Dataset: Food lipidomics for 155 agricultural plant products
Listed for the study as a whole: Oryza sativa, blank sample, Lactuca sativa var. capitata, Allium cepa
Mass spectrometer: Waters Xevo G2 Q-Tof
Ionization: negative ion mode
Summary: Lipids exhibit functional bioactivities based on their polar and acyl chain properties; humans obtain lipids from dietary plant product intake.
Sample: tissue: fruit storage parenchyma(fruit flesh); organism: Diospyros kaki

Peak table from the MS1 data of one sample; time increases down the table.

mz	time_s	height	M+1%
101.933	154	2.9e2	-
263.885	154	1.9e2	-
122.033	154	1.2e2	-
255.822	155	3.9e2	-
200.857	155	2.7e2	-
160.847	155	2.1e2	-
144.054	155	1.8e2	-
107.023	155	1.7e2	-
106.041	155	1.7e2	-
134.898	155	1.5e2	-
115.004	156	1.3e2	-
322.712	156	3.9e2	-
195.809	156	3.9e2	-
261.899	156	3.4e2	-
263.892	156	2.7e2	-
299.203	156	1.7e2	-
133.010	157	2.5e2	-
324.713	157	2.2e2	-
222.839	157	1.9e2	-
109.045	157	4.6e2	-
162.839	157	2.6e2	-
142.882	157	2.1e2	-
257.818	157	3.3e2	-
141.870	157	1.3e2	-
144.884	158	3.2e2	-
160.842	158	2.4e2	-
146.966	158	2.4e2	-
177.905	158	3.6e2	-
107.024	158	1.6e2	-
669.452	158	1.1e2	-
255.824	158	4.2e2	-
133.016	158	2.9e2	-
134.895	158	1.3e2	-
182.835	158	1.2e2	-
144.921	159	1.9e2	-
339.915	159	1.8e2	-
123.055	159	2.1e2	-
297.873	159	1.6e2	-
118.927	159	1.1e2	-
106.041	160	1.3e2	-
157.934	160	9.4e1	-
320.716	161	3.2e2	-
263.890	161	2.2e2	-
118.924	161	9.9e1	-
116.929	161	1.3e2	-
133.014	161	2.3e2	-
142.880	161	2.2e2	-
101.936	161	2.1e2	-
144.926	161	1.8e2	-
146.961	161	1.3e2	-
261.893	162	3.1e2	-
134.894	162	1.4e2	-
200.862	162	1.7e2	-
257.823	163	3.6e2	-
305.934	163	1.2e2	-
299.865	163	2.4e2	-
144.883	163	1.7e2	-
142.882	164	2.0e2	-
189.861	164	1.8e2	-
222.905	164	1.3e2	-
255.824	164	4.4e2	-
324.715	164	1.8e2	-
136.051	164	1.4e2	-
160.844	164	1.8e2	-
199.849	165	2.0e2	-
257.820	165	3.8e2	-
257.814	166	2.1e2	-
109.044	166	4.0e2	-
465.306	166	2.1e2	-
259.818	166	1.6e2	-
101.936	167	2.1e2	-
303.935	167	1.7e2	-
134.035	167	1.9e2	-
130.040	167	1.1e2	-
142.881	168	4.3e2	-
320.715	168	3.6e2	-
299.861	168	2.3e2	-
199.811	168	2.7e2	-
225.800	168	1.4e2	-
134.894	169	1.8e2	-
300.206	169	9.6e1	-
299.208	169	1.8e2	-
263.894	169	1.4e2	-
199.801	170	3.4e2	-
324.714	170	2.3e2	-
134.901	170	1.5e2	-
120.057	170	1.2e2	-
162.841	170	1.9e2	-
118.924	170	1.9e2	-
144.925	171	4.7e2	-
243.901	171	1.8e2	-
107.025	171	1.7e2	-
196.883	171	1.0e2	-
144.019	171	3.0e2	-
199.850	171	1.6e2	-
137.006	172	2.2e2	-
160.846	172	3.9e2	-
133.016	172	2.3e2	-
115.003	172	1.0e2	-
123.060	172	1.0e2	-
